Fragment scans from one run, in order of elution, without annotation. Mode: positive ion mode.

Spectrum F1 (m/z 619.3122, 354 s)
204.9797 28
289.9435 36
393.9706 44
413.9734 42
415.2316 29
455.9847 31
477.9855 60
540.0070 100
558.0165 44
619.3110 95

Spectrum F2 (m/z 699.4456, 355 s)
141.0900 8
151.1134 8
167.1079 9
269.1446 7
381.2043 8
476.1508 7
605.4321 11
697.3115 7
697.4323 8
699.4409 100

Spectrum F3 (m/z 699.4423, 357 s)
151.1092 11
161.0970 11
250.1647 16
257.0528 11
425.6626 11
455.2021 13
509.3040 14
605.4164 16
697.4256 28
699.4426 100

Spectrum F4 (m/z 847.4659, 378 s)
184.0740 4
227.1264 7
245.1403 7
313.2717 5
314.2751 8
484.3683 4
591.2260 11
592.2281 4
685.4072 5
847.4650 100

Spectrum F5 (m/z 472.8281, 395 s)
89.0608 92
109.0686 43
126.1042 45
133.0843 100
133.1045 45
236.0935 44
375.2036 67
410.2250 46
423.2909 52
457.3288 46

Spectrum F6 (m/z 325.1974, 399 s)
91.0586 4
107.0496 5
163.1132 5
184.2050 13
186.2210 100
187.2241 11

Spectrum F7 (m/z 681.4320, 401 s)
125.0998 4
227.1288 4
275.1973 3
321.2420 3
418.3213 4
493.3265 9
497.2456 3
663.4183 4
679.4284 8
681.4315 100

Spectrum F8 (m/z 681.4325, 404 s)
139.0372 7
184.0680 12
200.1507 6
239.1172 9
311.2547 7
413.2061 7
493.3212 10
663.4272 8
679.4373 14
681.4303 100

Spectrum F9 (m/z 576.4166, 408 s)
95.0853 4
147.1138 4
191.1016 5
209.1269 4
227.1271 6
263.1646 6
277.1532 6
322.2461 4
574.3832 7
576.4142 100

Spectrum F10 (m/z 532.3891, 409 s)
120.0774 8
147.0752 10
151.1189 11
191.1799 14
303.2066 8
312.2896 12
320.2687 9
473.3042 9
520.9604 8
532.3885 100

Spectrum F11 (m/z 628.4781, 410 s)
147.1152 19
159.1151 21
173.1315 19
201.1653 20
241.1906 18
255.2154 20
395.3667 100
396.3695 40
413.3773 75
414.3810 48

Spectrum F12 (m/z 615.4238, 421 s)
124.0487 7
145.1013 7
149.1304 7
175.1098 10
187.1093 9
212.9167 8
315.1609 8
317.1684 11
415.2906 7
615.4218 100

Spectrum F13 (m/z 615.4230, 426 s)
93.0726 6
109.1039 5
151.0772 4
227.1229 5
233.1497 5
271.2471 5
319.1665 4
344.2367 4
523.3082 4
615.4222 100

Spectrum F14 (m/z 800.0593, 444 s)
89.0585 31
117.0924 25
133.0857 100
134.0903 17
177.1119 59
184.0714 17
221.1393 17
283.2623 54
377.2130 17
421.2514 16

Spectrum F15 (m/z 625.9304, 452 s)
89.0598 59
117.0898 21
133.0858 100
177.1116 50
221.1373 20
283.1740 15
333.1884 22
377.2170 22
421.2438 17
623.0356 21

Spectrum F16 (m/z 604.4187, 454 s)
89.0589 47
133.0856 100
177.1112 49
188.1024 17
221.1383 23
287.1414 22
333.1887 35
377.2133 56
419.2213 22
421.2390 29

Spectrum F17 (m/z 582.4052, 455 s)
89.0586 36
133.0856 70
177.1115 100
221.1408 20
283.1726 23
289.1627 34
333.1879 22
375.1976 21
377.2142 32
421.2347 32

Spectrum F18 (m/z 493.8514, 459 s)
80.0547 26
89.0600 78
133.0873 100
177.1112 55
221.1365 42
333.1845 29
377.2161 50
421.2439 42
441.3260 21
481.2601 61

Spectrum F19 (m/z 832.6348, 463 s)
89.0561 27
117.0896 38
133.0857 100
175.0945 17
177.1125 41
184.0721 20
313.3087 42
815.6002 26
816.6170 15
832.6290 62

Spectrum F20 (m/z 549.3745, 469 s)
95.0833 7
109.0642 7
121.0634 7
151.1115 7
181.0865 8
249.1105 7
295.1499 7
479.3365 7
547.3680 10
549.3712 100

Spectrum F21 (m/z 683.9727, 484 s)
89.0593 44
133.0860 100
166.0898 20
177.1121 68
221.1371 25
283.1735 15
333.1891 26
377.2151 28
421.2390 21
657.3671 13

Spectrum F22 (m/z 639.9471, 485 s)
89.0600 36
117.0906 14
133.0858 100
177.1113 59
221.1384 17
283.1740 24
333.1869 14
377.2139 24
421.2405 19
613.3359 14

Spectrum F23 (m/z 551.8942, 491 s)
89.0589 34
133.0856 100
177.1114 75
221.1386 24
283.1773 25
333.1882 27
377.2139 27
419.2265 13
421.2390 19
525.2892 23

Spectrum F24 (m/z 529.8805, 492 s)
89.0596 55
117.0908 20
133.0862 100
177.1124 48
221.1389 20
227.1305 20
333.1872 22
377.2153 26
421.2402 27
525.2889 28

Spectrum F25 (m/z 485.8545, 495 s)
89.0595 36
90.0626 17
133.0849 58
175.1137 18
177.1102 31
233.1127 20
377.2116 23
421.2460 22
437.2385 26
481.2606 100

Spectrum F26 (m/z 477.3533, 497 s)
128.0642 4
162.1003 5
179.0691 5
189.0961 4
203.1317 4
307.1473 5
327.0515 4
328.2658 4
475.5211 4
477.3565 100

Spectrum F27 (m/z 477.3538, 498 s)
137.0974 8
147.1091 7
163.0754 9
250.0637 11
306.1283 11
361.1959 10
362.1938 12
363.1946 9
418.2567 8
477.3545 100

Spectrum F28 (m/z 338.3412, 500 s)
95.0856 100
99.0742 70
137.0600 67
149.0574 65
149.1331 57
256.2647 67
258.2066 59
296.3281 61
303.3037 59
338.3391 57

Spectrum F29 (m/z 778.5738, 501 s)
115.0750 9
184.0734 5
193.0766 6
193.1215 6
200.0664 6
419.2352 6
450.1387 5
775.4911 10
775.5255 16
778.5715 100

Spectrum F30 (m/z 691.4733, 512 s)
189.1169 14
209.1163 12
227.1287 18
405.2349 19
415.2370 15
435.2325 17
503.3666 18
505.3477 20
689.4711 69
691.4761 100

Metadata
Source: Homo sapiens
Mass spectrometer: maXis
Run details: method: reverse phase C18, ESI positive, maXis Impact HD; material: hand skin swab; time: lab visit; treatment: immunosuppressant therapy after organ transplant; side: Right; extract: methanol 100%; clinical group: transplant recipients, chronic illness
Project: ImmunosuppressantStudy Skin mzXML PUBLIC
